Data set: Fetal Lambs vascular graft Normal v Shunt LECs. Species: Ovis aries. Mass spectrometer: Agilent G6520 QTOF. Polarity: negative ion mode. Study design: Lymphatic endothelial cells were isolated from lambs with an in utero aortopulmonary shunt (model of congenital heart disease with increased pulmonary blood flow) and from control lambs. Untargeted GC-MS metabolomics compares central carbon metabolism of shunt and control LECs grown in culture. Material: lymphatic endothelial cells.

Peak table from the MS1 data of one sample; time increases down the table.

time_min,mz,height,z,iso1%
8.23,443.246,8.0e2,-,-
8.25,249.974,1.2e3,-,-
8.25,436.860,1.2e3,-,-
8.25,235.180,1.1e3,-,-
8.25,250.018,9.7e2,-,-
8.25,1042.031,9.0e2,-,-
8.25,236.002,8.3e2,-,-
8.25,222.025,8.0e2,-,-
8.27,177.041,1.1e3,-,-
8.27,218.926,1.0e3,-,-
8.27,165.004,9.2e2,-,-
8.28,396.839,9.7e2,-,-
8.28,293.184,9.6e2,-,-
8.28,406.864,9.3e2,-,-
8.32,544.962,9.2e2,-,-
8.32,330.973,8.2e2,-,-
8.33,243.968,1.6e3,-,-
8.37,280.992,1.2e3,-,-
8.38,232.923,1.5e3,-,-
8.38,187.008,1.4e3,-,-
8.40,194.936,1.2e3,-,-
8.40,867.004,9.3e2,1,49
8.40,134.873,9.3e2,-,-
8.40,186.965,8.8e2,-,-
8.40,352.852,8.7e2,-,-
8.42,280.987,1.4e3,-,-
8.42,882.989,8.4e2,-,-
8.42,293.191,8.3e2,-,-
8.43,269.244,1.1e3,-,-
8.43,443.255,8.3e2,-,-
8.47,278.944,1.0e3,-,-
8.47,434.873,9.3e2,-,-
8.47,176.986,9.0e2,-,-
8.47,149.004,8.8e2,-,-
8.47,420.864,8.1e2,-,-
8.48,908.053,1.1e3,-,-
8.50,214.144,1.0e3,-,-
8.50,394.843,8.7e2,-,-
8.52,201.113,1.3e3,-,-
8.52,164.999,1.3e3,-,-
8.52,171.102,8.4e2,-,-
8.55,323.014,1.3e3,-,-
8.55,192.886,1.0e3,-,-
8.55,250.014,9.2e2,-,-
8.55,202.030,9.0e2,-,-
8.57,204.910,9.2e2,-,-
8.58,339.198,9.9e2,-,-
8.58,241.975,8.7e2,-,-
8.60,230.985,1.2e3,-,-
8.60,165.003,1.2e3,-,-
8.62,247.058,1.4e3,-,-
8.62,208.070,1.2e3,-,-
8.62,180.864,8.7e2,-,-
8.62,186.964,8.6e2,-,-
8.62,420.859,8.5e2,-,-
8.63,881.024,1.5e3,-,-
8.63,232.928,1.2e3,-,-
8.63,130.991,1.2e3,-,-
8.63,396.216,9.4e2,-,-
8.65,277.202,9.9e2,-,-
8.68,305.219,1.3e3,-,-
8.70,188.941,1.4e3,-,-
8.70,130.993,1.2e3,-,-
8.70,170.833,1.1e3,-,-
8.72,222.025,9.6e2,-,-
8.72,438.854,9.6e2,-,-
8.72,426.837,8.9e2,-,-
8.72,295.226,8.9e2,-,-
8.73,319.232,1.1e3,-,-
8.73,180.996,1.1e3,-,-
8.73,380.968,8.4e2,-,-
8.75,304.989,1.1e3,-,-
8.75,174.954,8.3e2,-,-
8.77,192.883,1.2e3,-,-
8.77,365.018,1.0e3,-,-
8.77,194.933,9.6e2,-,-
8.77,286.976,8.2e2,-,-
8.78,422.843,9.8e2,-,-
8.78,994.031,8.3e2,-,-
8.80,311.167,1.3e3,-,-
8.80,230.982,8.8e2,-,-
8.80,138.941,8.1e2,-,-
8.82,164.998,1.1e3,-,-
8.82,445.191,1.1e3,-,-
8.82,202.031,9.0e2,-,-
8.82,544.970,8.0e2,-,-
8.83,265.149,1.2e3,-,-
8.83,176.990,1.1e3,-,-
8.85,394.848,8.2e2,-,-
8.87,280.989,1.1e3,-,-
8.87,278.943,9.4e2,-,-
8.88,410.854,1.2e3,-,-
8.88,194.989,9.4e2,-,-
8.90,194.938,1.1e3,-,-
8.90,426.832,8.3e2,-,-
8.90,249.153,8.0e2,-,-
8.92,194.884,1.1e3,-,-
8.92,323.012,1.1e3,-,-
8.92,277.209,9.1e2,-,-
8.93,434.868,9.4e2,-,-
8.93,171.102,9.1e2,-,-
8.93,438.860,8.3e2,-,-
8.97,165.001,1.0e3,-,-
8.97,209.003,9.4e2,-,-
8.97,202.029,8.6e2,-,-
8.98,134.976,1.3e3,-,-
8.98,256.898,1.1e3,-,-
8.98,208.068,1.0e3,-,-
9.00,291.199,1.2e3,-,-
9.02,230.986,1.1e3,-,-
9.02,305.219,1.1e3,-,-
9.05,605.994,1.3e3,-,-
9.05,311.166,1.2e3,-,-
9.05,130.991,1.2e3,-,-
9.05,138.019,1.0e3,-,-
9.05,388.817,8.4e2,-,-
9.07,414.816,1.0e3,-,-
9.07,222.022,9.1e2,-,-
9.07,249.151,8.5e2,-,-
9.08,319.231,9.9e2,-,-
9.08,445.204,8.6e2,-,-
9.10,424.838,1.2e3,-,-
9.10,177.041,1.1e3,-,-
9.10,161.003,9.8e2,-,-
9.10,412.833,9.5e2,-,-
9.12,265.150,1.1e3,-,-
9.12,194.987,8.6e2,-,-
9.13,978.978,1.3e3,-,-
9.13,438.853,8.1e2,-,-
9.15,252.902,1.3e3,-,-
9.15,241.218,1.1e3,-,-
9.15,400.799,9.8e2,-,-
9.15,230.983,9.4e2,-,-
9.15,172.830,9.0e2,-,-
9.15,277.205,8.6e2,-,-
9.15,416.804,8.1e2,-,-
9.17,171.102,8.5e2,-,-
9.17,352.852,8.1e2,-,-
9.18,149.003,9.4e2,-,-
9.22,280.236,1.4e3,-,-
9.22,286.911,1.1e3,-,-
9.22,180.993,1.0e3,-,-
9.23,325.185,1.2e3,-,-
9.23,208.934,1.2e3,-,-
9.23,201.111,1.2e3,-,-
9.25,265.148,1.3e3,-,-
9.25,194.884,1.0e3,-,-
9.25,297.244,8.2e2,-,-
9.25,196.877,8.2e2,-,-
9.27,178.976,1.6e3,-,-
9.32,170.833,1.4e3,-,-
9.32,184.960,1.1e3,-,-
9.32,323.008,9.4e2,-,-
9.32,263.993,9.4e2,-,-
9.32,301.215,8.0e2,-,-
9.33,410.845,1.2e3,-,-
9.33,280.988,9.8e2,-,-
9.33,262.931,9.7e2,-,-
9.35,202.031,9.1e2,-,-
9.35,429.239,8.5e2,-,-
9.35,146.990,8.1e2,-,-
9.37,176.993,1.1e3,-,-
9.37,412.834,8.6e2,-,-
9.38,249.976,1.2e3,-,-
9.38,176.988,1.1e3,-,-
9.38,173.958,9.0e2,-,-
9.40,311.169,1.4e3,1,26
9.40,194.936,1.3e3,-,-
9.43,241.216,1.1e3,-,-
9.43,161.005,1.1e3,-,-
9.43,208.072,9.5e2,-,-
9.45,408.848,1.1e3,-,-
9.45,269.244,9.0e2,-,-
9.47,233.044,1.6e3,-,-
9.47,256.898,1.2e3,-,-
9.47,243.966,9.3e2,-,-
9.48,882.997,1.0e3,-,-
9.48,319.234,8.3e2,-,-
9.52,247.053,1.2e3,-,-
9.52,398.823,9.9e2,-,-
9.52,230.986,8.9e2,-,-
9.52,352.852,8.1e2,-,-
9.53,396.218,1.1e3,-,-
9.53,984.989,9.9e2,-,-
9.57,186.965,8.6e2,-,-
9.60,780.027,1.1e3,-,-
9.60,323.012,1.0e3,-,-
9.60,319.229,8.2e2,-,-
9.63,149.004,9.4e2,-,-
9.63,434.869,8.1e2,-,-
9.65,807.988,1.3e3,-,-
9.67,247.057,9.1e2,-,-
9.68,262.934,1.1e3,-,-
9.68,171.101,9.6e2,-,-
9.68,230.987,8.1e2,-,-
9.70,412.826,1.1e3,-,-
9.70,134.979,9.3e2,-,-
9.70,173.957,9.1e2,-,-
9.70,304.988,8.6e2,-,-
9.72,161.007,1.0e3,-,-
